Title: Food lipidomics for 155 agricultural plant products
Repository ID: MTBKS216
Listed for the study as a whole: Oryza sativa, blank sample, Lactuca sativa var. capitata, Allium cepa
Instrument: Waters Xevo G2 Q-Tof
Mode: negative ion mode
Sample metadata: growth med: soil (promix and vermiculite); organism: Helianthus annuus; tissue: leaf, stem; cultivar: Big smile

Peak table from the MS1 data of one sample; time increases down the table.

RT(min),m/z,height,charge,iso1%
8.71,101.9332,1.6e2,-,-
8.71,320.7075,1.6e2,-,-
8.73,937.5242,4.8e2,-,-
8.73,674.4653,3.0e2,-,-
8.73,989.8538,2.5e2,-,-
8.73,1047.8508,2.4e2,-,-
8.74,937.5403,3.1e2,-,-
8.74,322.7181,2.1e2,-,-
8.74,195.8060,2.0e2,-,-
8.74,1447.9514,1.9e2,-,-
8.75,697.4746,5.6e2,-,-
8.75,694.4585,5.4e2,-,-
8.75,1048.8388,1.8e2,-,-
8.75,870.6237,2.7e2,-,-
8.75,137.0309,2.6e2,-,-
8.76,123.0566,2.8e2,-,-
8.76,792.4299,2.1e2,-,-
8.76,699.4925,2.0e2,-,-
8.77,106.0435,2.3e2,-,-
8.77,756.4409,2.6e2,-,-
8.77,698.4909,2.2e2,-,-
8.78,673.4832,3.9e2,-,-
8.78,322.7167,4.7e2,-,-
8.78,159.9773,2.1e2,-,-
8.78,791.4359,2.4e2,-,-
8.78,870.6225,2.1e2,-,-
8.78,758.4563,1.9e2,-,-
8.79,224.9027,1.6e2,-,-
8.79,134.0396,2.0e2,-,-
8.80,110.0402,1.7e2,-,-
8.80,691.4311,4.2e2,-,-
8.80,952.5148,2.2e2,-,-
8.80,670.4499,3.2e2,-,-
8.81,195.8137,2.6e2,-,-
8.81,124.0529,2.5e2,-,-
8.81,320.7148,1.6e2,-,-
8.81,951.5075,3.0e2,-,-
8.83,120.0569,3.0e2,-,-
8.83,148.0507,1.7e2,-,-
8.83,939.5224,1.7e2,-,-
8.83,125.0363,1.6e2,-,-
8.84,324.7123,1.9e2,-,-
8.84,1049.8376,5.2e2,1,48
8.84,485.2899,2.7e2,-,-
8.85,697.4804,7.3e2,1,36
8.85,142.8827,3.2e2,-,-
8.85,757.4504,1.7e2,-,-
8.85,127.0507,1.6e2,-,-
8.85,197.8045,5.0e2,-,-
8.85,793.4368,3.9e2,-,-
8.85,937.5232,2.4e2,-,-
8.86,938.5029,1.9e2,-,-
8.86,195.8064,2.1e2,-,-
8.87,142.8807,2.2e2,-,-
8.87,870.6262,2.1e2,-,-
8.87,124.0479,1.9e2,-,-
8.87,735.4628,1.8e2,-,-
8.87,123.0556,1.7e2,-,-
8.87,320.7179,1.6e2,-,-
8.87,187.9424,1.9e2,-,-
8.88,673.4685,4.4e2,-,-
8.89,691.4358,3.8e2,-,-
8.89,939.5288,2.0e2,-,-
8.89,754.4090,1.6e2,-,-
8.89,144.8820,3.6e2,-,-
8.90,109.0363,5.3e2,-,-
8.90,754.4370,3.0e2,-,-
8.90,127.0508,2.2e2,-,-
8.91,756.4334,2.2e2,-,-
8.91,197.8077,1.8e2,-,-
8.92,136.0498,3.7e2,-,-
8.92,148.0507,2.4e2,-,-
8.92,142.8864,1.9e2,-,-
8.93,150.0639,3.5e2,-,-
8.93,734.4696,1.8e2,-,-
8.93,734.4413,2.4e2,-,-
8.93,101.9340,1.7e2,-,-
8.93,739.4495,1.6e2,-,-
8.94,793.4437,2.0e2,-,-
8.94,322.7162,2.9e2,-,-
8.94,221.8435,2.3e2,-,-
8.95,123.0551,3.5e2,-,-
8.95,197.8048,2.9e2,-,-
8.95,673.4784,4.3e2,-,-
8.95,320.7175,2.6e2,-,-
8.96,670.4567,3.9e2,-,-
8.96,698.4882,2.6e2,-,-
8.97,106.0365,3.1e2,-,-
8.97,101.9329,2.8e2,-,-
8.97,758.4563,2.5e2,-,-
8.97,138.0225,2.3e2,-,-
8.97,146.9649,1.8e2,-,-
8.97,791.4192,2.0e2,-,-
8.97,187.9388,2.2e2,-,-
8.98,952.5091,1.6e2,1,63
8.98,732.4498,3.0e2,-,-
8.99,124.0537,2.0e2,-,-
8.99,769.4239,1.6e2,-,-
8.99,937.5326,3.0e2,-,-
9.00,673.4801,5.1e2,1,35
9.00,110.0257,1.7e2,-,-
9.00,696.4649,5.7e2,-,-
9.00,756.4357,3.4e2,-,-
9.00,320.7230,2.3e2,-,-
9.00,938.5196,2.2e2,-,-
9.00,197.8098,3.6e2,-,-
9.00,758.4477,2.0e2,-,-
9.01,180.8402,6.8e2,-,-
9.01,672.4688,6.6e2,-,-
9.01,696.4737,5.8e2,-,-
9.01,698.4711,2.6e2,-,-
9.01,130.0435,2.0e2,-,-
9.01,137.0349,2.0e2,-,-
9.01,148.0519,1.8e2,-,-
9.02,769.4256,2.5e2,-,-
9.02,106.0403,1.9e2,-,-
9.02,195.8075,1.8e2,-,-
9.02,485.2704,1.7e2,-,-
9.02,142.8762,1.7e2,-,-
9.04,938.5370,1.9e2,-,-
9.04,694.4554,5.2e2,-,-
9.04,110.0367,3.6e2,-,-
9.04,793.4368,2.1e2,-,-
9.04,197.8051,2.9e2,-,-
9.05,791.4177,3.2e2,-,-
9.05,698.4867,3.1e2,-,-
9.05,134.0348,1.7e2,-,-
9.06,219.8471,2.1e2,-,-
9.06,691.4250,5.3e2,-,-
9.06,692.4371,1.8e2,-,-
9.07,157.9290,2.5e2,-,-
9.08,148.0505,1.7e2,-,-
9.08,124.0512,2.7e2,-,-
9.09,195.8108,3.4e2,-,-
9.09,778.4170,2.9e2,-,-
9.09,324.7159,2.0e2,-,-
9.10,767.4257,1.6e2,-,-
9.10,320.7161,3.0e2,-,-
9.10,127.0529,1.6e2,-,-
9.11,182.8315,1.8e2,-,-
9.11,318.7227,1.6e2,-,-
9.12,144.8820,3.2e2,-,-
9.12,142.8803,2.5e2,-,-
9.13,187.9424,2.7e2,-,-
9.13,670.4460,3.9e2,-,-
9.14,938.5332,1.6e2,-,-
9.14,322.7129,3.2e2,-,-
9.14,952.5020,1.8e2,-,-
9.14,106.0422,2.7e2,-,-
9.14,485.2802,2.3e2,-,-
9.16,673.4796,2.9e2,-,-
9.16,322.7079,2.1e2,-,-
9.16,110.0403,1.8e2,-,-
9.16,669.4510,7.3e2,-,-
9.17,694.4593,4.1e2,-,-
9.17,734.4601,3.0e2,-,-
9.17,136.0501,2.6e2,-,-
9.18,974.8155,2.9e2,-,-
9.18,124.0551,2.7e2,-,-
9.18,697.4879,6.6e2,-,-
9.18,696.4685,6.1e2,-,-
9.18,159.9745,1.8e2,-,-
9.19,187.9376,2.3e2,-,-
9.19,134.0360,1.7e2,-,-
9.19,691.4348,3.7e2,-,-
9.19,106.0370,1.6e2,-,-
9.20,157.9307,2.7e2,-,-
9.21,673.4712,3.9e2,-,-
9.21,951.5280,3.4e2,-,-
9.21,937.5474,2.8e2,-,-
9.21,101.9327,1.7e2,-,-
9.22,195.8071,2.0e2,-,-
9.22,672.4717,6.8e2,-,-
9.23,769.4276,1.8e2,-,-
9.23,694.4426,3.9e2,-,-
9.23,187.9418,2.1e2,-,-
9.24,739.4483,2.3e2,-,-
9.24,729.4299,1.6e2,-,-
9.24,734.4588,3.3e2,-,-
9.25,322.7083,5.0e2,-,-
9.25,974.8217,4.6e2,-,-
9.25,106.0414,2.1e2,-,-
9.25,699.5000,3.8e2,-,-
9.25,792.4218,2.0e2,-,-
9.26,756.4534,2.6e2,-,-
9.26,123.0555,2.1e2,-,-
9.26,231.9338,2.0e2,-,-
9.26,669.4513,6.0e2,-,-
9.26,754.4364,2.3e2,-,-
9.27,694.4514,5.6e2,-,-
9.27,673.4761,4.6e2,-,-
9.28,137.0095,2.6e2,-,-
9.28,180.8371,6.4e2,-,-
9.28,974.8043,4.0e2,-,-
9.28,134.0327,1.9e2,-,-
9.29,697.4780,5.2e2,1,48
9.29,691.4304,3.4e2,-,-
9.29,951.4942,2.6e2,-,-
9.29,197.8090,2.0e2,-,-
9.29,773.3903,1.6e2,-,-
